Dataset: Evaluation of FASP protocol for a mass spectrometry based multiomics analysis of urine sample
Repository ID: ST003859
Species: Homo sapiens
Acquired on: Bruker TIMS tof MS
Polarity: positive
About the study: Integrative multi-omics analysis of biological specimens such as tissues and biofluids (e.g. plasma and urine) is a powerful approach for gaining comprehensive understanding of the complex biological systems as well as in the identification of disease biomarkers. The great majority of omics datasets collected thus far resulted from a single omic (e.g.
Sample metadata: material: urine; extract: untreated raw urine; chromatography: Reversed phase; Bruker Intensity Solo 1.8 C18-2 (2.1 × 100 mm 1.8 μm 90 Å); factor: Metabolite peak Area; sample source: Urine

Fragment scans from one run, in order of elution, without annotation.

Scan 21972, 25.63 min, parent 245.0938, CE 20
Dominant, > 70 %: 43.0534 | Major, 30–70 %: 57.0724, 71.0843 | Minor, 10–30 %: 45.4063, 78.1604, 89.7477, 133.0746, 144.6402, 155.2157, 159.9070, 176.9438, 180.9871, 205.2456, 212.3356, 220.8148, 228.9007

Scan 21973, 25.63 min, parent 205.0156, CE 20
Dominant, > 70 %: 118.9395, 56.9428, 58.9926 | Minor, 10–30 %: 81.9856, 124.1214, 174.1886, 188.0105

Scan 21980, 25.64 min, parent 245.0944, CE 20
Dominant, > 70 %: 131.0480, 58.0719 | Minor, 10–30 %: 55.9898, 62.8890, 114.0286, 119.0507, 119.8546, 122.9056, 145.8753, 220.8054, 222.1246

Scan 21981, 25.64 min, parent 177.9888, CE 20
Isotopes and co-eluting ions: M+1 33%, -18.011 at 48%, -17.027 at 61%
Dominant, > 70 %: 56.9632 | Major, 30–70 %: 93.0200, 98.1333, 119.0352, 169.0004, 170.0974

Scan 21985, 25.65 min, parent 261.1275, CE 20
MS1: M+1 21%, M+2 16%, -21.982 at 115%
Dominant, > 70 %: 261.1258 | Minor, 10–30 %: 91.0569, 130.9780 | Trace, ≤ 10 %: 47.9119, 49.9146, 75.0203, 87.0085, 150.0776, 156.8058, 199.1888, 239.0213

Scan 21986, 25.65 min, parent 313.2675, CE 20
Dominant, > 70 %: 273.1315 | Major, 30–70 %: 40.0402, 48.9422, 76.9907, 171.0170, 200.0415, 202.1232, 309.7149

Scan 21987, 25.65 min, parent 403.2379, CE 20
Dominant, > 70 %: 403.2386 | Major, 30–70 %: 270.8253, 345.2400, 61.0384 | Minor, 10–30 %: 364.7977, 77.9674, 133.0891, 140.9889, 145.8829, 156.0509, 186.9775, 208.2014, 222.8701, 229.8624, 285.9372, 295.7202, 308.7476, 316.7525, 326.9710, 337.7675, 339.0860, 344.7181

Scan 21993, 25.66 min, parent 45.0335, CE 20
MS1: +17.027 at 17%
Dominant, > 70 %: 41.2486, 41.4194

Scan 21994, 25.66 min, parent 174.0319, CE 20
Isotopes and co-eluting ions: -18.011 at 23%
Dominant, > 70 %: 55.9327, 52.0626, 60.0403, 80.0236, 101.8549, 126.8822

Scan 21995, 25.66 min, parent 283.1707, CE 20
Dominant, > 70 %: 45.0323 | Minor, 10–30 %: 148.9319, 43.0528, 55.0157, 41.0380, 44.0138 | Trace, ≤ 10 %: 223.0367, 45.5214, 45.6067, 57.9375, 59.4960, 68.0565, 72.7829, 73.3754, 77.9813, 89.7537

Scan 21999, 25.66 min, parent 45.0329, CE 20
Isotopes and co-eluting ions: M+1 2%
Dominant, > 70 %: 45.0324

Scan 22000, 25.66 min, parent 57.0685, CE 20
Dominant, > 70 %: 44.7058, 50.0168, 51.3123

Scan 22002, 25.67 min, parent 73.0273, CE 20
Dominant, > 70 %: 55.9334 | Minor, 10–30 %: 40.4890, 43.1289, 44.9647, 58.1843

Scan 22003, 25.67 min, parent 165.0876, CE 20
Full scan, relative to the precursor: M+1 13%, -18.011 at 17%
Dominant, > 70 %: 45.4381, 45.8118, 55.2397, 77.8370, 84.2020, 110.5776, 134.6713, 151.2970, 153.6784, 154.3162

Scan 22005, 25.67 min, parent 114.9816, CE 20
Dominant, > 70 %: 63.0023 | Minor, 10–30 %: 43.0433, 45.1187, 57.1221, 70.3062

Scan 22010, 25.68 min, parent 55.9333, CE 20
Dominant, > 70 %: 55.9333 | Trace, ≤ 10 %: 50.2015, 52.4716

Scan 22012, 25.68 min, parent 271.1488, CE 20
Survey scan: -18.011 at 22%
Dominant, > 70 %: 150.9334, 210.8408, 45.0323, 130.9782 | Major, 30–70 %: 194.9854, 195.8969, 150.9109, 113.8946 | Minor, 10–30 %: 132.8988, 88.9456, 99.8566, 179.8092, 234.8480

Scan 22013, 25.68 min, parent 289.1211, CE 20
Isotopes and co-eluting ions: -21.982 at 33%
Dominant, > 70 %: 289.1223, 83.0192 | Major, 30–70 %: 70.9571 | Minor, 10–30 %: 44.0493, 119.0884, 130.8466, 168.0904, 184.0703, 224.1908, 261.2563, 283.0582

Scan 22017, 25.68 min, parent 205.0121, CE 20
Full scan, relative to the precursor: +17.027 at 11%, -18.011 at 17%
Dominant, > 70 %: 56.9688, 166.9413 | Major, 30–70 %: 56.9418 | Minor, 10–30 %: 45.5108, 43.8243, 60.6863, 66.8174, 69.2572, 83.7526, 117.2313, 117.3794, 180.2984, 194.2816, 199.6327

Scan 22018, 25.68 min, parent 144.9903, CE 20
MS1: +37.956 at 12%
Dominant, > 70 %: 56.9418 | Minor, 10–30 %: 43.7453, 48.4968, 48.7533, 67.5052, 98.3452, 126.4206, 141.1420, 142.5797

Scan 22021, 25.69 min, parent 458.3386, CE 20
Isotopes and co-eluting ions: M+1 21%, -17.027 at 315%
Dominant, > 70 %: 357.1851, 325.8722, 315.1708, 338.9536, 193.0615 | Major, 30–70 %: 442.3083 | Minor, 10–30 %: 50.9167, 52.0354, 91.0913, 104.9877, 143.9681, 149.9564, 163.8102, 180.1360, 180.8539, 183.0610, 206.2104, 207.0916, 246.8875, 287.9233, 294.7911, 302.7017

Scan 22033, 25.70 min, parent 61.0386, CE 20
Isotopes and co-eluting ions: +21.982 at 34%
Dominant, > 70 %: 46.8043

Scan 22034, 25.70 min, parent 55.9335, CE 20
Dominant, > 70 %: 55.9330 | Minor, 10–30 %: 50.4066

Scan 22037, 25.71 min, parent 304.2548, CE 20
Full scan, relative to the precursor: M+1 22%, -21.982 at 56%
Dominant, > 70 %: 148.0068, 304.2535, 107.9281 | Minor, 10–30 %: 132.8998, 64.9878, 68.0461, 80.9741, 156.0215, 173.9046, 181.7873, 198.8917, 224.7865, 237.9970, 273.2366, 276.2665

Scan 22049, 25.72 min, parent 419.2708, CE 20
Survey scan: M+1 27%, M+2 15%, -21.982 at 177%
Dominant, > 70 %: 419.2695 | Major, 30–70 %: 241.8733 | Minor, 10–30 %: 55.9159, 54.0384, 73.9014, 119.1467, 246.8134, 299.2171, 327.9010, 347.0976, 353.0969, 354.0012, 371.3121, 403.4399, 412.5065

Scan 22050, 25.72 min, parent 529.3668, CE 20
Dominant, > 70 %: 378.3719, 442.3218, 94.0720 | Major, 30–70 %: 249.1274 | Minor, 10–30 %: 77.9036, 78.0812, 90.9459, 94.1025, 107.9326, 111.0508, 133.9027, 153.8558, 162.8180, 186.8400, 213.8775, 219.2620, 258.0651, 265.9772, 290.7465, 294.2786, 303.1175, 445.4972

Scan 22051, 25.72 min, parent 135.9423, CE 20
Dominant, > 70 %: 40.1995, 40.9443, 44.7962, 45.8373, 52.9738, 53.5036, 66.1331, 78.6461, 92.6233, 102.3727, 114.2536, 115.8467, 118.7011

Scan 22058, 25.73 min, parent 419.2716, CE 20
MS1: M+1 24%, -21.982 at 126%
Dominant, > 70 %: 419.2751 | Major, 30–70 %: 207.8751, 328.9437, 237.8762 | Minor, 10–30 %: 322.8745, 288.2712 | Trace, ≤ 10 %: 117.1513, 175.0734, 198.1210, 200.1882, 213.8039, 221.7453, 260.9109, 307.8700, 328.9121

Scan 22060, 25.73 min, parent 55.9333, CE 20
Dominant, > 70 %: 55.9344 | Major, 30–70 %: 45.1356

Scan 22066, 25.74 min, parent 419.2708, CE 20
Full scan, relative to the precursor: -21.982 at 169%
Dominant, > 70 %: 419.2737, 255.8276 | Major, 30–70 %: 314.8546, 360.7727 | Minor, 10–30 %: 76.8859, 124.9879, 157.8822, 197.8822, 211.1989, 231.2705, 251.1983, 263.9510, 272.9977, 296.3476, 358.9509, 373.3137, 410.7495, 417.1931

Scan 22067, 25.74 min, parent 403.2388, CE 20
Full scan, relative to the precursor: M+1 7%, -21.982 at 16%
Dominant, > 70 %: 403.2383 | Minor, 10–30 %: 57.0677, 269.2450 | Trace, ≤ 10 %: 261.9375, 282.0437, 315.7435, 337.7675, 372.7369, 382.1416, 385.4115, 396.7249

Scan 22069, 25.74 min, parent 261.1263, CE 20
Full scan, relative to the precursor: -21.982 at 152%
Dominant, > 70 %: 261.1269 | Major, 30–70 %: 179.0093 | Trace, ≤ 10 %: 122.8917, 127.0097, 136.9462, 157.0421, 200.0904, 206.1518, 230.2892, 232.2587

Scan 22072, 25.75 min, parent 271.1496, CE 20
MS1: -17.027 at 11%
Dominant, > 70 %: 240.9786, 254.2509, 228.9606 | Major, 30–70 %: 213.8987, 211.0355 | Minor, 10–30 %: 50.9953, 62.9688, 85.0145, 87.8757, 88.9574, 124.0899, 133.0746, 144.8709, 222.0309, 228.2330

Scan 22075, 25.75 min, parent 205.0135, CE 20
Dominant, > 70 %: 181.0121 | Minor, 10–30 %: 98.9321, 117.1207, 120.8374, 147.8677

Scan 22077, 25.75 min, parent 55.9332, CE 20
Dominant, > 70 %: 55.9333 | Minor, 10–30 %: 47.9271, 50.6670, 50.8809

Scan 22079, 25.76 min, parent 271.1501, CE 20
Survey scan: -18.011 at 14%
Dominant, > 70 %: 160.9094, 130.9728, 254.2437 | Major, 30–70 %: 192.9083, 55.9472, 236.8833, 176.9309, 220.8766 | Minor, 10–30 %: 142.0397, 81.0929, 88.0437, 90.0159, 216.1429, 217.7751, 264.1604, 267.8517

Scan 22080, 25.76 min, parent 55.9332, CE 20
Dominant, > 70 %: 55.9333 | Minor, 10–30 %: 50.7419, 40.4570, 48.8125

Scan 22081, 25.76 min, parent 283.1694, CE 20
Dominant, > 70 %: 45.0323 | Major, 30–70 %: 55.0534, 57.0691 | Minor, 10–30 %: 43.0535, 83.0825, 215.1155, 46.0635, 53.0369, 41.0396, 162.9222, 153.1279, 137.1306, 134.0941 | Trace, ≤ 10 %: 134.0336, 43.5843, 46.8581, 47.9086

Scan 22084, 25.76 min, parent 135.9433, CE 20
Dominant, > 70 %: 42.9083, 63.6391, 75.5549, 86.7112, 87.5548, 103.1279, 132.1046

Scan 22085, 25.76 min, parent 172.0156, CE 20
Dominant, > 70 %: 57.0690 | Minor, 10–30 %: 92.0162, 94.0872, 135.9474, 136.8285, 142.9816

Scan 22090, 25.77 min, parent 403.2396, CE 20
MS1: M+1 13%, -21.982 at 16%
Dominant, > 70 %: 403.2392 | Major, 30–70 %: 271.9846 | Minor, 10–30 %: 48.9884, 58.9758, 62.9015, 93.9562, 140.1280, 143.1809, 172.0874, 178.9335, 199.8948, 248.9713, 259.2405, 263.9561, 300.9542, 339.9200, 368.7483

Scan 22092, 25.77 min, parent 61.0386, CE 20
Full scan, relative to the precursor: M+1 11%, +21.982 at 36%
Dominant, > 70 %: 40.9182, 48.0077, 54.1517, 56.6243

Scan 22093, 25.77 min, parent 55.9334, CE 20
Dominant, > 70 %: 55.9338 | Trace, ≤ 10 %: 48.7566, 49.2991

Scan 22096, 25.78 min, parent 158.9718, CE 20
Dominant, > 70 %: 56.9408 | Trace, ≤ 10 %: 48.7302, 58.9927, 82.3718, 84.7510, 114.8323, 131.4694

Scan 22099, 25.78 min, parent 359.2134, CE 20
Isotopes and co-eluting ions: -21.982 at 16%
Dominant, > 70 %: 57.0699 | Major, 30–70 %: 209.9609, 359.2119, 208.9227 | Minor, 10–30 %: 313.2419, 53.0024, 67.0785, 88.9900, 157.1524, 159.0694, 203.9506, 296.7563, 340.9408

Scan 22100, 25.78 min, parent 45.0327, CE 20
Dominant, > 70 %: 42.0075 | Major, 30–70 %: 42.4954

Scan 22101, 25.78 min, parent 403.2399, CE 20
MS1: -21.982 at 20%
Dominant, > 70 %: 226.9547, 403.2369 | Minor, 10–30 %: 106.8998, 142.8707, 209.9058, 380.0981

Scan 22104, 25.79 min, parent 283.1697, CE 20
Dominant, > 70 %: 45.0328 | Major, 30–70 %: 55.0528, 69.0696, 71.0856 | Minor, 10–30 %: 142.1184, 57.0686, 111.0818, 240.2286, 199.0427, 89.0585 | Trace, ≤ 10 %: 46.9076, 50.2215, 54.7757, 75.5426, 102.1216, 104.3188, 118.6737, 144.7045, 181.6559, 232.1821, 258.8661, 279.2001

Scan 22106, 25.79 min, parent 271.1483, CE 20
Dominant, > 70 %: 172.9858, 148.9519, 271.1495, 226.9286 | Major, 30–70 %: 126.0652 | Minor, 10–30 %: 108.8883, 113.9615, 115.9127, 154.0469, 169.0597

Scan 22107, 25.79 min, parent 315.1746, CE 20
Dominant, > 70 %: 212.9985 | Major, 30–70 %: 240.9840, 165.0918, 87.9698, 107.9285, 221.9463, 55.0531, 214.9596 | Minor, 10–30 %: 153.1586, 90.0010, 138.1850, 188.0623, 229.8315, 230.2844, 285.1855

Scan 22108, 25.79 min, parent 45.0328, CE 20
Dominant, > 70 %: 43.4205

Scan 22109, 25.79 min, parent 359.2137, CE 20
Dominant, > 70 %: 81.0659 | Minor, 10–30 %: 82.9949, 96.0688, 122.9022, 134.1210, 178.1942, 200.1126, 201.8462, 235.8897, 250.2675, 295.1637, 312.3149

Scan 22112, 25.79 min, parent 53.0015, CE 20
Dominant, > 70 %: 53.0008 | Minor, 10–30 %: 40.0382, 40.8076, 43.6923

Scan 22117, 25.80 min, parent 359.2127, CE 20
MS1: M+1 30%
Dominant, > 70 %: 359.2125 | Minor, 10–30 %: 99.0979, 100.0861, 167.0934, 224.0613, 228.8294, 256.1422, 290.9019, 291.7550, 297.2791, 332.9034, 348.8802, 352.1524

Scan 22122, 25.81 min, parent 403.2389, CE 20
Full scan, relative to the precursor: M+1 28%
Dominant, > 70 %: 306.8152 | Major, 30–70 %: 150.9313, 312.2950, 323.8640 | Minor, 10–30 %: 403.2396, 46.0621, 99.8975, 161.8847, 194.1983, 194.9701, 211.8870, 247.1296, 251.2107, 254.1814, 257.1746, 280.0122, 304.9098, 337.7386, 397.0161

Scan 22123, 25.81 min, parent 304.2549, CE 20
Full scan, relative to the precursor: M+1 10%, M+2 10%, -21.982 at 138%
Dominant, > 70 %: 106.9192 | Major, 30–70 %: 245.9599 | Minor, 10–30 %: 48.0164, 195.2467

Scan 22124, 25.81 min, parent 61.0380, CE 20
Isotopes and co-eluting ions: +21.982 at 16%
Dominant, > 70 %: 43.9813 | Minor, 10–30 %: 44.3419, 46.0653, 49.3874, 52.4990

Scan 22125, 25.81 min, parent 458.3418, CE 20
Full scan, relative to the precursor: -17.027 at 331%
Dominant, > 70 %: 133.0822, 281.8953, 279.2128 | Major, 30–70 %: 271.1512, 354.8770, 235.0002 | Minor, 10–30 %: 343.8928, 46.9432, 68.9697, 126.8415, 140.1429, 149.9063, 151.9589, 289.7664, 321.1820, 329.7964, 349.3501, 451.3016

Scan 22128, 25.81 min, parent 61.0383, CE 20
Dominant, > 70 %: 43.2095, 50.3085, 56.2158

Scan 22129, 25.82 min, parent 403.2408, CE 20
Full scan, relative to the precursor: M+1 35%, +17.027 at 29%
Dominant, > 70 %: 403.2367 | Major, 30–70 %: 358.9919 | Minor, 10–30 %: 342.0674, 301.8602 | Trace, ≤ 10 %: 61.0284, 94.0049, 114.8592, 145.1132, 169.9007, 176.0397, 227.7442, 246.0485, 269.9238, 294.1007, 309.8311, 393.9311

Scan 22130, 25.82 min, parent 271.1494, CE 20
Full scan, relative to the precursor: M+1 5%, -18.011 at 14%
Dominant, > 70 %: 45.0331 | Major, 30–70 %: 168.9252, 129.9871, 106.9392, 150.9122 | Minor, 10–30 %: 151.9349 | Trace, ≤ 10 %: 55.9886, 60.0014, 63.9567, 85.1218, 88.9723, 90.9848, 118.9855, 121.9283, 208.8596, 220.8288, 229.9649, 254.0762

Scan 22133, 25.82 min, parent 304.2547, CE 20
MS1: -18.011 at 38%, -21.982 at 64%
Dominant, > 70 %: 221.8976, 187.1447 | Major, 30–70 %: 245.9875 | Minor, 10–30 %: 89.1057, 108.1025, 181.0421, 227.7442, 251.7366, 255.9033, 278.8378

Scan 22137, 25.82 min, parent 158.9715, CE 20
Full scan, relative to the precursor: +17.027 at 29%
Dominant, > 70 %: 55.9346 | Major, 30–70 %: 56.9405 | Minor, 10–30 %: 44.9900, 49.0324, 87.0672, 124.8509, 140.0238
